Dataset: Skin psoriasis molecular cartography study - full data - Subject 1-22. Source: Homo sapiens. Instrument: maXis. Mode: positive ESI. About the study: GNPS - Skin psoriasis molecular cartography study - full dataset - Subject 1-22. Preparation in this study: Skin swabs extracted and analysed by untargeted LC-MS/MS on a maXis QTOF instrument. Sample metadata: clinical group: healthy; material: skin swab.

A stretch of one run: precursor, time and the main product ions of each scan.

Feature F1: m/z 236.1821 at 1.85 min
big peaks (>30%): 236.1848,213.9212,194.9371,149.8994
mid-size peaks (5-30%): 207.9507,177.0108

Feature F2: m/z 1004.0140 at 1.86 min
big peaks (>30%): 943.9994
mid-size peaks (5-30%): 956.0568,946.0477,945.6226,944.9945,944.6446,943.8341,921.9902,874.6999,804.7983,803.1039,802.8199,776.9227,646.9749,612.7340,571.7634,528.1768,518.9811,414.9826,288.9315,274.8221,256.9231,84.0832
small peaks (<5%): 900.1555,892.6268

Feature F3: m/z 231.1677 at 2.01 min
big peaks (>30%): 202.9894,185.1605,158.9268

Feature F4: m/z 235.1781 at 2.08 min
big peaks (>30%): 231.0874,203.1251,199.1415,194.9384,167.0300,160.0179,86.1026

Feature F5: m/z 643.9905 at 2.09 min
big peaks (>30%): 637.9764,540.8957,520.8195,440.9133,436.0712,378.9498,313.2051,286.0647,146.1724

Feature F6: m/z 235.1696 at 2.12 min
big peaks (>30%): 233.0829,125.0363,86.0960
mid-size peaks (5-30%): 217.1084,210.9498

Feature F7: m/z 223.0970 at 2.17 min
big peaks (>30%): 223.0936
mid-size peaks (5-30%): 205.1986,199.9929,198.9503,190.0958,182.0801,129.9781,84.9613
small peaks (<5%): 205.1224

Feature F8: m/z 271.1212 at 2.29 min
big peaks (>30%): 242.1940,212.0655,211.1082,202.0103,193.1200,171.9230,170.0608

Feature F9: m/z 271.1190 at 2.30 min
big peaks (>30%): 271.1194
mid-size peaks (5-30%): 269.2331,269.1437,253.9779,252.2411,227.0782,220.0174,213.9677,212.0687,211.0858,182.0793,181.0358,155.1042,110.0753

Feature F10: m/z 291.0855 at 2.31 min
big peaks (>30%): 291.0831,139.0412,123.0429
mid-size peaks (5-30%): 273.0775,271.1076,240.9013,207.0598,189.0555,183.1420,181.0422,179.0750,173.1268,165.0539,151.0938,147.0414,140.0388,107.0747

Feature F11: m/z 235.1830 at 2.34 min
big peaks (>30%): 229.9853,224.9880,185.0831,159.0056,150.9326,86.1010

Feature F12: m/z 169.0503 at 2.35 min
big peaks (>30%): 169.0484
mid-size peaks (5-30%): 123.0787

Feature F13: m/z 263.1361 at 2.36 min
big peaks (>30%): 263.1380
mid-size peaks (5-30%): 253.0827,218.1415,217.0747,205.0477,139.0746,120.0796,116.0708

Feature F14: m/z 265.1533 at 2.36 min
big peaks (>30%): 265.1519
mid-size peaks (5-30%): 263.1392,225.1805,223.0847,174.0694,166.0893,165.8612
small peaks (<5%): 219.1514

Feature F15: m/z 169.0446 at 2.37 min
big peaks (>30%): 151.0428,111.0437
mid-size peaks (5-30%): 151.0102,132.0762

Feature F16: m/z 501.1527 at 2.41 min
big peaks (>30%): 501.1594
mid-size peaks (5-30%): 401.0882,366.0159,365.0359,332.1062,331.0162,323.0190,277.0962,271.0763,192.0422,187.0816
small peaks (<5%): 317.0871,207.0616

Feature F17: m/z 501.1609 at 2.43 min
big peaks (>30%): 501.1542
mid-size peaks (5-30%): 401.1071,398.2344,368.8872,351.0302,319.0760,301.0244,283.0779,223.0548,219.0561

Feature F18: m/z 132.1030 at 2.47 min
big peaks (>30%): 132.0992,86.0999
mid-size peaks (5-30%): 113.9611

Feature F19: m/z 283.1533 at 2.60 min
big peaks (>30%): 283.1496
mid-size peaks (5-30%): 281.0830,265.1461,257.1294,248.2516,197.1622,197.0490,195.0950,179.0626,99.0418,95.0864

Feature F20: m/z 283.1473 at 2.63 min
big peaks (>30%): 266.1089,265.1378,247.2366,236.9513
mid-size peaks (5-30%): 265.1894,265.0964,181.0565,171.1402

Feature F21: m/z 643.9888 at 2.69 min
big peaks (>30%): 512.2714,511.1320,501.1543,479.1205,449.1055,444.1421,416.0803,311.1111,295.1530,290.1075,283.1541,274.9097,239.1163,124.0441
mid-size peaks (5-30%): 180.2275

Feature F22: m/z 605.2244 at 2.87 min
big peaks (>30%): 605.2272
mid-size peaks (5-30%): 596.8256,592.2015,571.2936,545.3121,516.1681,441.1227,410.9508,403.0359,351.1299,309.1429,269.0677,241.0300,213.1239

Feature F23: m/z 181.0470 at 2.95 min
big peaks (>30%): 181.0500
mid-size peaks (5-30%): 171.0641,163.1176,159.9667,141.9594,96.9710

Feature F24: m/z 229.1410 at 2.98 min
big peaks (>30%): 229.1418
mid-size peaks (5-30%): 212.1004,205.0147,187.0101,186.9542,153.0515,95.0845
small peaks (<5%): 183.0147,148.0833

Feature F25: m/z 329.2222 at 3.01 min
big peaks (>30%): 329.2178
mid-size peaks (5-30%): 327.2177,327.1332,327.0815,312.1303,311.1453,305.0679,286.2750,278.0775,275.1068,271.1162,250.0561,249.0925,234.1496,220.0472,218.1190,207.1238,207.0776,195.0824,189.1132,188.1160,176.0437,175.0764,172.1331,170.9692,158.0960,155.1009,153.1001,130.0850,129.0719,100.0774,97.0634

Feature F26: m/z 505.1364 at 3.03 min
big peaks (>30%): 505.1334
mid-size peaks (5-30%): 490.1527,443.1784,372.1175,359.2542,349.0856,346.8947,345.1247,337.0930,302.0871,273.1005,268.1541,263.9416,259.0791,237.1122,209.0792,167.1089,125.0971
small peaks (<5%): 500.4518,262.1664

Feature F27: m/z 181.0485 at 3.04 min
big peaks (>30%): 181.0475
mid-size peaks (5-30%): 159.9671,141.9563,111.0415
small peaks (<5%): 171.0633

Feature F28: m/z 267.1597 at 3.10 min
big peaks (>30%): 267.1564
mid-size peaks (5-30%): 249.1117
small peaks (<5%): 249.1411,247.0157,219.1030,205.1208,188.0278,187.0758,167.1087,163.1439,159.9993

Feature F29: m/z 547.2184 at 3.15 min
big peaks (>30%): 547.2153
mid-size peaks (5-30%): 398.2032,303.0805,296.1316,285.1341,177.0603,118.0834
small peaks (<5%): 545.1651,543.9446,509.3133,421.3600,415.1361,325.0694,307.1092,279.0782,257.0411

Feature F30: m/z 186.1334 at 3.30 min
big peaks (>30%): 186.1316,163.1150
mid-size peaks (5-30%): 182.9558,181.9587,181.1255,177.0201,169.0811,167.1068,164.9395,145.1053,127.0930,121.0700,114.9738,93.0357
small peaks (<5%): 182.1178,142.0868

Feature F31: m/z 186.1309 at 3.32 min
big peaks (>30%): 181.1305,163.1126
mid-size peaks (5-30%): 186.1309,183.1226,181.9442,164.1169,163.9509,145.1048,127.0931,121.0723,113.9639,99.0796,99.0611

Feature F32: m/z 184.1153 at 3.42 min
big peaks (>30%): 184.1145,161.0985
mid-size peaks (5-30%): 181.1245,179.1103,163.1137,159.9632,155.9805,143.0902,116.9665,115.0586,113.9570,111.0857,81.0685

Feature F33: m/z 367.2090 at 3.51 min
big peaks (>30%): 367.2037
mid-size peaks (5-30%): 365.1891,349.1936,349.1639,341.2154,316.2527,309.1833,309.1276,305.0309,293.1292,291.1567,264.1227,251.1372,248.9987,237.0468,225.1068,224.1149,205.1202,193.0982,165.0063,151.1060,141.0690
small peaks (<5%): 279.1570

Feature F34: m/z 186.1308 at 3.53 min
big peaks (>30%): 186.1318,181.1258,164.1161,163.1133,145.1095
mid-size peaks (5-30%): 182.1246,182.0226,180.0188,165.1194,163.0298,162.1096,149.0922,144.9183,127.8258,114.9704
small peaks (<5%): 163.9518

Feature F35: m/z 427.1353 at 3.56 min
big peaks (>30%): 427.1340
mid-size peaks (5-30%): 425.1230,424.6575,408.2383,391.1957,375.2726,371.1788,327.2246,327.1443,323.1726,311.1423,311.1175,310.0326,291.0963,254.1093,253.0637,249.0334,241.1568,239.1713,239.0855,230.0534,195.0975,192.0786,191.0804,151.9812
small peaks (<5%): 153.0580

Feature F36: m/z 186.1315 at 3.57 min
big peaks (>30%): 186.1300,181.1283,163.1142
mid-size peaks (5-30%): 177.1342,171.0272,167.1100,164.1215,143.9993,95.0156,90.0410,84.9610
small peaks (<5%): 182.1261

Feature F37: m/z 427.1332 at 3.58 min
big peaks (>30%): 427.1350
mid-size peaks (5-30%): 425.2588,411.2357,407.2698,406.8543,397.1825,391.9588,383.2412,381.9916,381.0133,367.2040,359.2366,288.9243,285.1322,283.1265,275.0978,268.0621,263.9390,260.8264,237.1079,225.0361,219.1534,219.1039,212.0390,191.0739,137.0540
small peaks (<5%): 412.1993,236.1797,207.1006

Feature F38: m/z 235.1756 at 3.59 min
big peaks (>30%): 235.1789
mid-size peaks (5-30%): 86.0975
small peaks (<5%): 217.1030,212.9594,210.9498,152.0236,147.0558,125.0288,99.9841

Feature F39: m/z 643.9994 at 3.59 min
big peaks (>30%): 560.8983,551.2195,531.3295,502.2496,495.1366,491.2067,457.2151,427.8543,427.1273,424.1873,417.1494,406.1600,399.1916,390.9547,369.1407,347.0954,330.1157,325.1020,314.1259,304.0586,299.9895,295.0422,283.0376,269.1319,246.1664,234.9093,234.0871,231.0337,203.9795,191.0705,180.0639,167.1141,161.0587,110.0722
mid-size peaks (5-30%): 503.1840,402.2125

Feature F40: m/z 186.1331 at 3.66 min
big peaks (>30%): 186.1306,163.1145
mid-size peaks (5-30%): 182.1230,181.1256,165.0456,164.1175,145.1068,139.1130,127.0932,121.0965,100.0652
small peaks (<5%): 181.2138,128.9492
